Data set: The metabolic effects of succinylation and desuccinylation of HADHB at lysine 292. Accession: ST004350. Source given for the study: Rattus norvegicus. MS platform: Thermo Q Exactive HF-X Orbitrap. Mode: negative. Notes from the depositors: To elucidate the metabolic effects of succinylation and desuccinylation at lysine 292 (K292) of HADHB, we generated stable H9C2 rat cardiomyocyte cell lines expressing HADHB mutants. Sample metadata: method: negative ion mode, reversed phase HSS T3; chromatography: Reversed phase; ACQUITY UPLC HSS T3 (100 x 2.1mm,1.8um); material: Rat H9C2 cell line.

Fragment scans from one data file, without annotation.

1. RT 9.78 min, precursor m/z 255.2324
mz|Height (%)
78.9579|2
194.9391|1
195.0052|1
219.8457|2
255.2321|100

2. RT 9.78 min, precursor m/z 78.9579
mz|Height (%)
78.9577|100

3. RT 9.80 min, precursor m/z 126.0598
mz|Height (%)
55.0180|6
55.0290|5
57.0336|4
59.0127|7
69.0332|8
81.0337|7
82.0287|5
83.0128|7
83.0486|9
85.0284|15
98.0233|5
99.0079|6
99.0438|10
126.0591|100

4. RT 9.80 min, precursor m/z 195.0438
mz|Height (%)
78.9577|35
87.0406|4
88.0137|10
88.0474|10
89.0203|21
89.0538|5
96.9681|100
112.0138|13
113.0196|30
114.0260|20
130.9917|4
160.8414|46
176.9349|6
195.0434|8

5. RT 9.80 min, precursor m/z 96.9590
mz|Height (%)
78.9577|100
96.9589|45

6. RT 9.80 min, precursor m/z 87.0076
mz|Height (%)
59.0127|5
87.0074|100

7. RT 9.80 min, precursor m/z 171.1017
mz|Height (%)
59.0128|2
78.9577|2
89.0231|6
96.9681|1
99.0797|1
109.0647|1
115.9194|1
125.0956|3
127.0760|1
127.1112|7
134.8641|1
136.8616|1
153.0901|2
171.1028|100

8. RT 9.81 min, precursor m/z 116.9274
mz|Height (%)
99.9248|15
100.9252|1
116.9270|100

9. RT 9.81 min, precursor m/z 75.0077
mz|Height (%)
57.9925|2
72.9918|6
75.0075|100

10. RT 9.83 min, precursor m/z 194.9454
mz|Height (%)
78.9576|32
88.0136|10
88.0473|11
89.0203|19
89.0536|4
96.9681|100
112.0137|13
113.0195|27
114.0259|19
130.9917|4
160.8413|41
176.9351|5

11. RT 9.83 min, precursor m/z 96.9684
mz|Height (%)
78.9577|100
96.9681|21

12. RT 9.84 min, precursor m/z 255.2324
mz|Height (%)
78.9579|2
194.9365|1
195.0079|1
219.8459|2
255.2321|100

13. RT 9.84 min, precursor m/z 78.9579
mz|Height (%)
63.9616|1
78.9577|100

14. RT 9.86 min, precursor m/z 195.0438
mz|Height (%)
78.9577|34
88.0137|10
88.0474|10
89.0203|19
89.0538|4
96.9589|14
96.9681|100
112.0138|13
113.0196|29
114.0260|20
130.9918|5
160.8414|46
176.9351|5
195.0431|8

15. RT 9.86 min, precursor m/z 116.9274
mz|Height (%)
99.9247|15
100.9252|1
116.9269|100

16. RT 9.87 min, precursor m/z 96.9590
mz|Height (%)
78.9577|100
96.9589|45

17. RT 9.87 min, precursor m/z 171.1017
mz|Height (%)
59.0128|2
78.9578|2
89.0231|5
96.9683|2
99.0799|1
99.9249|1
109.0649|1
125.0955|3
127.0757|2
127.1113|7
134.8640|1
136.8619|1
153.0900|2
171.1028|100

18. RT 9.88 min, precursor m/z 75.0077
mz|Height (%)
57.9924|2
72.9918|5
75.0075|100

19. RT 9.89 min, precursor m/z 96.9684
mz|Height (%)
78.9577|100
96.9681|20

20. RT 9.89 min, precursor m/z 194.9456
mz|Height (%)
78.9577|36
87.0405|4
88.0137|10
88.0474|12
89.0203|19
89.0538|4
96.9681|100
112.0138|15
113.0196|31
114.0260|21
130.9918|5
160.8414|51
176.9348|5

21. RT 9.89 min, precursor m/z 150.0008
mz|Height (%)
50.0137|1
59.0127|13
92.9267|1
93.0337|1
106.0402|1
107.0485|2
108.0194|8
108.0447|1
118.8989|2
121.0277|2
123.0439|1
134.0224|4
136.0146|4
149.9998|100

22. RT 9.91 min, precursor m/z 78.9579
mz|Height (%)
63.9616|1
78.9577|100

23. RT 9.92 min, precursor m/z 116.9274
mz|Height (%)
99.9248|14
100.9254|1
116.9270|100

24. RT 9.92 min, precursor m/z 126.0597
mz|Height (%)
52.0294|4
55.0180|5
55.0290|9
59.0127|5
71.0125|6
81.0337|5
82.0287|7
83.0128|8
83.0494|13
85.0284|13
98.0243|6
99.0079|8
126.0589|100

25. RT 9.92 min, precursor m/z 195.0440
mz|Height (%)
78.9577|36
87.0406|5
88.0137|10
88.0473|11
89.0203|20
89.0537|5
96.9681|100
112.0137|16
113.0195|33
114.0259|22
130.9916|5
160.8414|69
176.9347|5
195.0433|9

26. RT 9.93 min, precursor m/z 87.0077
mz|Height (%)
59.0127|7
72.9918|1
87.0074|100

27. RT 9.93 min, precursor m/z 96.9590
mz|Height (%)
78.9577|100
96.9589|47

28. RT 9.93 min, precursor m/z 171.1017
mz|Height (%)
59.0128|1
78.9577|2
89.0231|6
96.9680|2
99.9249|2
109.0647|1
115.9195|1
125.0955|3
127.0759|2
127.1113|8
134.8644|1
136.8621|1
153.0898|2
171.1028|100

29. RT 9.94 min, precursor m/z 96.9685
mz|Height (%)
78.9577|100
96.9681|20

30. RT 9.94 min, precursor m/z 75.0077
mz|Height (%)
57.9925|2
72.9918|5
75.0075|100

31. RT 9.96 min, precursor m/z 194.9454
mz|Height (%)
78.9577|32
88.0137|9
88.0473|13
89.0203|19
89.0538|5
96.9681|100
112.0138|13
113.0195|29
114.0259|20
130.9916|5
158.9250|4
160.8413|63
176.9348|5

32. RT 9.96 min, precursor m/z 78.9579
mz|Height (%)
63.9610|1
78.9577|100

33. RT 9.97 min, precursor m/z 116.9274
mz|Height (%)
99.9247|15
100.9253|1
116.9269|100

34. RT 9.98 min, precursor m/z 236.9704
mz|Height (%)
59.0127|100
60.0162|4
78.9577|7
116.9270|16
209.9467|5

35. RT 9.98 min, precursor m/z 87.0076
mz|Height (%)
59.0127|6
62.0443|1
72.9918|2
87.0074|100

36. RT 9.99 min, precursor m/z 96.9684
mz|Height (%)
78.9577|100
96.9681|20

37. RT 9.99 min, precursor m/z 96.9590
mz|Height (%)
78.9577|100
96.9589|49
